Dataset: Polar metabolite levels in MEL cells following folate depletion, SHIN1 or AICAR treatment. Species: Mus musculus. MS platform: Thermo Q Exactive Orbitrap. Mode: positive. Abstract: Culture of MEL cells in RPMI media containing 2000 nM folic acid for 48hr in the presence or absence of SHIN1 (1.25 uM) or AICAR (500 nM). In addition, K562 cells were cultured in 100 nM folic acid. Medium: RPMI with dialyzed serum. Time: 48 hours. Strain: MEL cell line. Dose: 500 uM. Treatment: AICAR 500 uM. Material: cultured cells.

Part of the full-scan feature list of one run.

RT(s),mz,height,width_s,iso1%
504,301.103,2.7e5,24,-
504,464.134,2.5e5,11,20
505,269.040,2.2e6,9,6
505,458.132,6.1e5,9,11
505,311.029,5.2e5,14,-
505,413.063,3.8e5,10,11
506,119.034,1.9e6,14,-
506,220.082,1.6e6,25,-
506,137.045,1.3e6,11,-
506,192.109,8.4e5,18,-
506,182.082,8.1e5,16,-
506,173.021,7.7e5,11,-
506,250.056,5.9e5,20,-
506,391.081,5.5e5,10,-
506,455.047,4.0e5,10,29
506,91.039,3.7e5,14,-
506,98.984,3.4e5,11,-
506,245.113,3.2e5,11,-
506,227.103,3.0e5,27,-
506,300.071,3.0e5,14,-
506,288.083,2.9e5,14,-
506,335.109,2.9e5,23,-
506,259.104,2.8e5,12,-
506,382.115,2.8e5,14,-
507,319.009,2.2e6,11,7
507,332.065,1.6e6,13,13
507,297.027,8.8e5,12,-
507,450.092,4.7e5,8,-
507,334.983,3.4e5,10,-
507,458.077,3.1e5,9,-
507,315.038,3.1e5,11,-
507,463.032,2.6e5,10,-
509,281.068,1.6e6,15,9
509,295.051,1.2e6,15,14
509,293.098,1.0e6,19,10
509,257.077,1.0e6,17,10
509,351.104,9.8e5,15,-
509,278.087,9.4e5,24,11
509,143.045,9.1e5,16,-
509,297.040,9.1e5,10,-
509,337.020,8.1e5,16,-
509,259.006,7.4e5,8,-
509,442.117,7.3e5,13,19
509,214.071,7.1e5,18,-
509,248.077,6.2e5,27,-
509,273.072,6.2e5,16,-
509,104.110,5.3e5,14,-
509,263.087,5.0e5,22,-
509,447.071,4.6e5,16,10
509,171.040,4.4e5,25,-
509,441.121,4.4e5,9,-
509,263.057,4.1e5,15,-
509,390.097,3.9e5,10,-
509,392.119,2.9e5,23,-
509,373.088,2.8e5,17,11
509,280.072,2.8e5,16,-
509,431.089,2.7e5,11,14
511,272.088,4.0e5,15,-
511,181.009,3.7e5,18,-
511,144.982,3.1e5,14,-
511,303.082,2.9e5,28,-
511,273.108,2.8e5,17,-
512,318.027,3.2e5,16,-
513,201.016,2.4e6,11,-
513,190.071,2.2e6,14,-
513,302.053,1.6e6,16,-
513,319.023,1.4e6,15,10
513,325.031,9.1e5,9,-
513,372.141,8.1e5,15,19
513,200.017,7.0e5,46,-
513,222.998,5.7e5,9,-
513,260.161,5.6e5,12,-
513,403.128,5.2e5,11,27
513,400.126,4.3e5,17,-
513,172.116,3.2e5,191,-
513,471.127,2.9e5,9,-
514,282.118,1.0e6,11,-
514,495.140,8.8e5,15,20
515,407.094,2.4e6,9,16
515,201.051,2.3e6,9,-
515,338.342,2.1e6,24,-
515,340.047,1.9e6,9,-
515,265.112,1.9e6,36,14
515,245.066,1.5e6,11,-
515,192.087,1.2e6,18,-
515,247.140,1.2e6,14,-
515,298.077,1.0e6,10,-
515,276.072,9.8e5,18,-
515,342.079,9.3e5,10,-
515,499.057,8.0e5,8,-
515,363.121,7.9e5,9,29
515,144.066,7.9e5,23,-
515,264.108,7.0e5,14,-
515,268.067,6.8e5,15,-
515,349.077,6.7e5,15,-
515,194.066,6.6e5,16,-
515,261.072,6.6e5,11,-
515,200.056,6.5e5,23,-
515,319.114,6.3e5,12,-
515,218.066,6.1e5,20,-
515,291.119,5.7e5,27,-
515,220.095,5.4e5,14,-
515,263.000,5.4e5,6,-
515,355.075,5.0e5,8,28
515,330.130,4.8e5,14,-
515,219.108,4.7e5,9,-
515,390.067,4.6e5,7,-
515,319.077,4.6e5,15,-
515,182.045,4.5e5,14,-
515,140.034,4.5e5,9,-
515,442.060,4.3e5,9,-
515,338.108,4.2e5,18,-
515,574.095,4.2e5,11,-
515,332.076,4.1e5,9,-
515,187.035,3.8e5,9,-
515,276.035,3.6e5,8,-
515,288.071,3.6e5,14,-
515,257.049,3.4e5,7,-
515,263.076,3.4e5,8,-
515,302.087,3.4e5,20,-
515,268.103,3.3e5,16,-
515,210.097,3.3e5,18,-
515,221.077,3.3e5,23,-
515,213.094,3.3e5,14,-
515,372.056,3.2e5,9,-
515,188.019,3.2e5,9,-
515,262.092,3.2e5,17,-
515,291.082,3.1e5,20,-
515,318.082,2.9e5,16,-
515,231.061,2.8e5,16,-
515,262.056,2.7e5,9,-
515,324.093,2.7e5,22,-
515,290.115,2.7e5,7,-
515,420.075,2.6e5,9,-
515,142.050,2.5e5,20,-
516,338.051,2.3e6,9,-
516,374.070,2.1e6,10,12
516,369.114,2.1e6,9,12
516,258.045,1.5e6,8,-
516,342.120,1.3e6,8,14
516,307.082,8.9e5,7,-
516,308.091,8.3e5,19,28
516,342.044,8.0e5,8,-
516,285.047,6.8e5,10,-
516,346.125,6.4e5,12,-
516,284.077,5.5e5,17,-
516,393.051,5.3e5,9,-
516,264.072,4.8e5,15,-
516,306.082,4.3e5,20,-
516,304.114,3.5e5,22,-
516,312.038,3.2e5,7,-
516,329.008,3.0e5,7,-
516,314.108,2.7e5,10,-
516,395.048,2.7e5,8,-
518,175.024,2.5e6,9,-
518,160.024,2.4e6,11,-
518,717.062,2.0e6,9,-
518,176.092,1.8e6,18,-
518,709.074,1.8e6,9,-
518,178.035,1.7e6,16,-
518,130.050,1.7e6,20,-
518,232.043,1.7e6,11,-
518,162.040,1.6e6,14,-
518,146.045,1.5e6,11,-
518,180.051,1.5e6,11,-
518,238.092,1.4e6,11,-
518,336.054,1.4e6,8,-
518,164.056,1.3e6,9,-
518,446.054,1.3e6,9,-
518,231.098,1.2e6,34,-
518,313.034,1.2e6,8,-
518,183.077,1.1e6,14,-
518,244.093,1.0e6,11,-
518,444.057,1.0e6,8,-
518,156.029,1.0e6,18,-
518,191.067,1.0e6,23,-
518,236.077,1.0e6,23,-
518,176.056,9.5e5,11,-
518,290.056,9.4e5,7,-
518,719.059,9.3e5,9,-
518,118.050,8.7e5,14,-
518,209.077,8.5e5,14,-
518,225.072,8.4e5,9,-
518,184.108,8.2e5,14,-
518,172.024,8.1e5,20,-
518,208.082,8.1e5,20,-
518,157.013,8.1e5,11,-
518,448.051,7.8e5,9,-
518,501.055,7.2e5,9,-
518,225.091,7.1e5,9,-
518,128.034,7.1e5,25,-
518,158.045,7.0e5,11,-
518,122.071,7.0e5,11,-
518,153.066,6.9e5,11,-
518,194.085,6.9e5,82,-
518,177.051,6.8e5,11,-
518,241.035,6.3e5,9,-
518,144.029,6.3e5,20,-
518,206.066,6.1e5,16,-
518,145.050,6.0e5,9,-
518,214.032,6.0e5,25,-
518,228.090,5.8e5,11,-
518,216.051,5.7e5,11,-
518,497.061,5.6e5,9,-
518,391.054,5.6e5,8,-
518,266.087,5.6e5,16,-
518,229.034,5.5e5,11,-
518,236.113,4.8e5,11,-
518,283.050,4.6e5,9,-
518,117.018,4.5e5,9,-
518,450.048,3.9e5,8,-
518,287.045,3.9e5,8,-
518,188.056,3.8e5,9,-
518,230.066,3.7e5,34,-
518,222.061,3.7e5,18,-
518,317.098,3.6e5,11,-
518,322.077,3.5e5,23,-
518,215.067,3.5e5,23,-
518,354.084,3.3e5,8,-
518,152.072,3.0e5,20,-
518,290.087,3.0e5,20,-
518,227.055,3.0e5,11,-
518,244.080,2.9e5,9,-
518,227.223,2.8e5,18,-
518,116.034,2.8e5,23,-
518,358.054,2.7e5,7,-
518,125.071,2.6e5,11,-
519,294.082,1.7e6,8,13
519,259.045,6.7e5,8,-
519,352.105,6.2e5,7,-
519,347.076,5.8e5,9,-
519,339.345,5.2e5,22,-
519,256.043,4.6e5,8,-
519,275.040,4.4e5,7,-
519,373.105,4.3e5,7,-
519,316.066,3.5e5,11,-
519,335.080,3.5e5,10,-
519,357.060,3.1e5,6,-
519,315.032,3.1e5,8,-
519,341.125,2.7e5,9,-
520,230.027,2.4e6,11,-
520,314.085,2.2e6,8,-
520,275.088,2.2e6,10,11
520,138.600,2.1e6,9,-
520,191.103,1.5e6,11,-
520,216.581,1.5e6,9,-
520,230.114,9.7e5,11,-
520,260.172,9.5e5,10,-
520,401.124,8.7e5,9,-
520,230.077,8.5e5,11,-
520,172.061,8.0e5,18,-
520,366.114,7.6e5,14,5
520,360.140,7.4e5,11,21
520,299.037,5.9e5,8,-
520,402.145,5.3e5,9,21
520,248.113,5.2e5,11,-
520,398.094,4.8e5,14,-
520,84.045,4.8e5,14,-
520,297.069,4.4e5,11,-
520,287.039,4.0e5,6,-
520,207.098,3.8e5,20,-
520,265.103,3.7e5,15,-
520,350.101,3.6e5,9,-
520,330.059,3.6e5,6,-
520,410.110,3.4e5,8,-
520,302.071,3.1e5,7,-
520,397.109,2.9e5,9,-
520,204.098,2.8e5,11,-
520,264.089,2.7e5,9,-
520,411.161,2.7e5,6,-
520,241.155,2.6e5,11,-
520,454.136,2.6e5,7,-
521,432.155,2.5e6,10,24
521,401.215,1.7e6,12,17
521,375.199,4.0e5,15,-
521,275.135,3.4e5,11,-
522,412.118,1.8e6,7,13
522,90.055,1.4e6,27,-
522,218.114,1.2e6,11,-
522,107.066,1.1e6,16,-
522,213.088,7.4e5,23,-
522,257.067,6.9e5,10,-
522,411.122,4.8e5,8,-
522,124.073,4.2e5,9,-
522,950.711,3.9e5,9,-
522,373.208,3.0e5,14,-
523,332.147,1.4e6,12,-
523,513.126,3.9e5,11,17
527,258.221,1.3e6,5,-
527,332.095,9.5e5,12,-
527,78.067,6.3e5,14,-
527,950.932,5.5e5,9,-
527,258.004,4.6e5,5,-
529,110.071,1.6e6,18,-
529,292.103,1.6e6,14,-
529,469.199,9.4e5,17,-
529,230.186,7.9e5,11,-
529,118.079,7.7e5,11,-
529,307.039,3.8e5,7,-
529,157.074,2.5e5,9,-
531,257.997,2.3e6,11,-
531,258.218,2.0e6,3,-
531,258.068,8.9e5,8,-
531,251.125,6.3e5,11,-
531,698.265,6.3e5,14,-
531,401.137,5.8e5,21,-
531,333.086,5.6e5,10,-
531,123.040,3.4e5,9,-
531,542.144,3.2e5,5,-
531,318.077,2.8e5,8,-
531,385.154,2.6e5,8,-
532,468.155,5.5e5,9,-
533,98.984,1.4e6,18,-
533,71.073,9.5e5,9,-
533,269.095,6.6e5,8,-
533,344.073,6.5e5,7,-
533,166.063,5.4e5,18,-
533,389.180,5.2e5,9,-
533,305.084,5.0e5,14,-
533,440.061,4.8e5,19,-
533,364.080,4.5e5,16,-
536,258.084,2.0e6,17,-
536,86.096,1.3e6,11,-
536,198.098,7.4e5,20,-
537,261.172,1.1e6,18,-
537,261.180,8.9e5,16,-
537,396.158,2.5e5,9,-
538,114.055,2.4e6,18,-
538,261.117,2.3e6,17,-
538,523.200,2.3e6,10,22
538,296.066,2.0e6,19,-
538,794.297,1.3e6,7,-
538,397.154,1.3e6,9,-
538,296.098,6.4e5,11,-
538,522.203,5.1e5,11,-
538,159.077,3.8e5,14,-
538,526.199,3.8e5,8,-
538,91.717,3.4e5,9,-
540,94.062,2.4e6,14,-
540,91.058,2.4e6,14,-
540,432.144,1.1e6,8,-
541,386.169,7.7e5,9,-
542,380.112,1.6e6,8,13
542,144.982,9.5e5,16,-
542,445.163,6.8e5,8,-
542,258.173,5.5e5,5,-
542,258.064,5.4e5,5,-
542,337.090,3.4e5,9,-
542,344.073,3.0e5,5,-
542,309.130,2.6e5,7,-
542,297.069,2.6e5,7,-
545,193.083,6.7e5,9,-
545,768.123,6.0e5,11,-
545,158.154,2.7e5,11,-
545,364.702,2.7e5,6,-
547,119.045,1.3e6,14,-
547,760.585,8.2e5,11,-
547,297.057,5.9e5,11,-
547,180.087,5.2e5,16,-
547,203.053,5.0e5,9,-
547,127.050,4.2e5,43,-
547,128.107,4.2e5,45,-
547,155.045,3.9e5,11,-
547,173.056,3.5e5,9,-
547,405.209,3.3e5,11,-
547,333.094,3.1e5,9,-
547,226.181,2.8e5,9,-
547,186.040,2.8e5,11,-
547,302.071,2.7e5,9,-
548,398.111,1.2e6,10,18
549,252.144,1.9e6,48,-
549,248.035,6.2e5,11,-
549,158.165,6.0e5,50,-
549,197.092,5.0e5,34,-
549,234.077,4.3e5,11,-
549,194.085,3.9e5,41,-
549,110.071,3.8e5,41,-
549,143.046,3.5e5,9,-
549,118.079,3.3e5,11,-
549,111.055,3.1e5,34,-
549,175.072,2.7e5,9,-
549,377.203,2.6e5,9,-
551,316.127,8.4e5,9,14
551,223.048,6.6e5,9,-
551,189.124,4.5e5,14,-
551,123.041,4.2e5,20,-
551,125.071,4.1e5,9,-
551,118.066,3.6e5,16,-
551,201.051,3.5e5,18,-
551,72.081,3.3e5,11,-
551,339.108,2.6e5,8,-
554,147.123,8.1e5,9,-
554,154.100,7.1e5,11,-
554,130.058,6.3e5,16,-
554,293.146,6.2e5,13,-
554,342.073,6.1e5,11,-
554,185.033,5.7e5,14,-
554,191.040,5.0e5,14,-
554,315.128,3.9e5,9,-
554,370.053,3.8e5,9,-
